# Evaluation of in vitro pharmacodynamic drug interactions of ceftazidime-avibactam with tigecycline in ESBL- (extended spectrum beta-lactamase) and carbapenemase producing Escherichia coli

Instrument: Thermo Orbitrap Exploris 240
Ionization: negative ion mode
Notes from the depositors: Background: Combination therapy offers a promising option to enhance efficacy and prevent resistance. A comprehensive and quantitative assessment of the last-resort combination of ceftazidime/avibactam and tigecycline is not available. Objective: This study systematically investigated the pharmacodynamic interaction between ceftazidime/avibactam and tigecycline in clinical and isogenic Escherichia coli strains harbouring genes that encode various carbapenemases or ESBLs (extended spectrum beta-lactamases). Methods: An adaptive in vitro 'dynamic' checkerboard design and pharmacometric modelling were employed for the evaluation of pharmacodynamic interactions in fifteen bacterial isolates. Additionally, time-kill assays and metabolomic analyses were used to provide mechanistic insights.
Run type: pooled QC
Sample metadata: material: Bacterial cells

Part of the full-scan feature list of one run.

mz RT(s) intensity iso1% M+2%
263.0125 539 1.4e5 - -
174.0507 540 2.2e6 - -
88.0405 540 7.8e5 - -
666.0689 540 5.2e5 - -
748.0715 540 3.6e5 - -
580.0589 540 2.8e5 - -
305.0988 540 2.7e5 - -
469.1729 540 1.7e5 - -
83.0249 540 1.4e5 - -
338.0571 540 9.6e5 - -
305.0351 540 8.1e5 - -
539.0216 540 1.6e5 - -
256.0538 541 4.9e5 - -
305.0382 541 2.6e5 - -
813.0145 541 1.7e5 - -
92.0476 542 1.6e6 - -
731.0120 542 3.2e5 - -
656.9964 542 2.6e5 - -
403.0007 542 8.2e5 13 -
119.0171 542 6.9e5 - -
649.0088 542 4.9e5 - -
196.9945 542 3.5e5 - -
809.0220 542 2.7e5 - -
463.0126 542 2.6e5 - -
523.0010 542 1.4e5 - -
61.9884 543 1.4e6 - -
140.9950 543 1.3e6 - -
727.0185 543 2.7e5 - -
386.9249 543 2.7e5 - -
768.0196 543 2.5e5 - -
387.1342 543 1.5e5 - -
198.9756 543 1.3e5 - -
567.0061 544 7.3e5 - -
345.0160 544 3.0e5 - -
405.0872 544 2.9e5 - -
472.0039 544 2.4e5 - -
143.0238 544 1.7e5 - -
569.0928 544 1.7e5 - -
552.9906 544 1.0e5 - -
114.0562 544 9.8e4 - -
448.0368 544 7.6e4 - -
241.0808 544 1.1e6 14 -
323.0839 544 3.6e5 - -
487.0901 544 2.3e5 - -
282.2520 544 1.6e5 - -
470.9876 544 1.3e5 - -
154.0578 544 9.6e4 - -
119.0352 544 7.5e4 - -
141.0141 545 1.5e6 - -
159.0777 545 1.1e6 - -
390.0012 545 3.9e5 - -
244.0552 545 1.9e5 - -
276.9920 545 1.0e5 - -
254.2208 545 8.5e4 - -
143.9916 545 9.9e5 - -
574.9937 545 2.0e5 - -
304.1312 545 1.7e5 - -
111.0201 545 1.4e5 - -
307.9979 545 1.1e5 - -
170.0921 546 1.5e5 - -
451.0806 546 1.2e5 - -
600.0671 546 9.3e4 - -
322.0005 546 7.5e4 - -
60.0180 547 1.9e5 - -
304.9531 547 1.1e5 - -
206.0719 547 7.8e4 - -
61.0181 547 2.2e6 - -
200.0543 547 4.0e5 - -
367.0707 547 1.1e5 - -
614.0827 548 5.3e5 - -
696.0854 548 3.8e5 13 -
436.0616 548 1.6e5 - -
431.1246 548 1.1e5 - -
449.0740 548 9.7e4 - -
207.0421 549 2.0e6 - -
368.0742 549 1.6e6 8 -
267.1181 549 1.6e6 - -
450.0772 549 1.4e6 - -
286.0707 549 1.2e6 5 -
532.0799 549 9.6e5 14 -
203.0644 549 4.4e5 - -
121.0612 549 2.8e5 - -
190.0520 549 2.5e5 - -
137.1047 549 2.4e5 - -
263.1047 549 2.2e5 - -
299.0064 549 2.2e5 - -
206.0388 549 1.6e5 - -
364.0610 549 1.1e5 - -
446.0638 549 8.9e4 - -
285.0674 549 8.9e4 - -
285.0263 549 8.2e4 - -
76.2565 549 7.4e4 - -
118.0511 549 2.4e5 - -
266.1148 549 2.1e5 - -
778.0884 549 1.7e5 - -
354.0585 549 1.4e5 - -
203.0288 549 1.2e5 - -
349.1215 549 1.1e5 - -
513.1274 549 1.1e5 - -
282.0574 549 9.2e4 - -
140.9933 550 3.4e5 - -
518.0643 550 1.1e5 - -
548.0539 550 7.6e4 - -
76.0315 550 2.6e5 - -
180.0232 550 1.3e5 - -
119.0730 553 1.2e5 - -
267.0720 553 7.9e4 - -
235.1215 554 8.8e4 - -
85.0296 555 2.6e5 - -
141.0397 556 4.0e5 - -
297.2437 556 9.4e4 - -
352.2135 556 2.1e5 - -
375.1793 556 1.1e5 - -
258.1824 557 2.1e5 - -
269.2124 557 1.3e5 - -
294.1794 557 1.1e5 - -
448.1503 557 1.0e5 - -
179.0383 557 4.4e5 8 -
116.9726 557 3.9e5 - -
688.4919 557 1.5e5 41 -
266.0745 557 1.1e5 - -
167.0328 557 8.6e4 - -
61.9884 558 2.1e6 - -
307.0677 558 3.8e5 7 -
140.9949 558 3.2e5 - -
222.0304 558 2.5e5 10 -
367.0893 558 1.8e5 - -
253.1448 558 1.2e5 - -
234.9760 559 8.1e4 - -
85.0296 559 3.2e5 - -
303.0340 559 1.5e5 - -
128.0048 559 1.0e5 - -
156.9910 561 8.1e5 - -
119.0171 561 6.3e5 - -
323.0447 561 2.9e5 15 12
85.0296 562 2.1e5 - -
112.9858 562 1.1e5 - -
73.0296 563 3.8e5 - -
141.0386 563 1.1e5 - -
425.0588 563 8.8e4 - -
142.0206 564 2.0e6 1 -
85.0296 565 1.6e5 - -
85.9997 567 8.3e4 - -
83.0252 568 4.7e5 - -
61.0181 568 2.2e6 - -
146.9661 568 2.0e6 - -
156.9910 568 8.1e5 6 9
169.0557 568 8.1e4 - -
143.9916 569 6.0e5 - -
129.9760 569 1.7e5 - -
134.0474 569 1.2e5 - -
143.9916 571 5.0e5 - -
141.0214 571 2.7e5 - -
141.0404 571 2.5e5 - -
156.9911 571 8.4e5 - -
122.0646 571 5.5e5 - -
83.0252 572 4.9e5 4 -
140.9952 573 1.3e5 - -
73.0296 574 3.7e5 - -
91.0303 574 7.4e4 - -
61.0182 576 2.1e6 - -
140.9947 576 1.8e5 - -
141.0389 576 9.9e4 - -
61.0181 577 2.1e6 - -
201.0257 577 8.1e5 - -
203.0233 577 1.2e5 8 -
140.9931 577 9.2e4 - -
89.0245 579 3.0e5 - -
143.9916 579 2.9e5 - -
156.9910 579 7.9e5 - -
141.0409 580 1.1e5 - -
77.0285 582 1.2e5 - -
61.0182 582 2.0e6 - -
61.0181 584 2.0e6 - -
77.0286 584 8.1e5 - -
65.0146 585 1.6e5 - -
61.0182 586 2.1e6 - -
77.0285 586 1.6e6 - -
180.9238 586 9.3e4 - -
89.0245 586 3.5e5 - -
122.0646 586 2.9e5 - -
162.0063 586 2.1e5 - -
83.0252 587 5.3e5 - -
74.0248 587 3.1e5 - -
172.9581 587 2.5e5 - -
320.0478 587 1.3e5 - -
323.0381 587 7.2e4 - -
77.0286 587 1.8e6 - -
159.0318 587 3.6e5 - -
455.0979 587 8.2e4 27 -
141.0399 588 1.0e5 - -
61.0181 589 2.0e6 - -
119.9472 589 2.3e5 - -
160.0825 589 2.0e5 - -
293.0288 589 1.0e5 - -
388.0744 589 9.6e4 - -
140.9936 589 9.1e4 - -
73.0296 590 3.7e5 - -
232.9249 590 9.1e4 - -
141.0401 591 8.3e4 - -
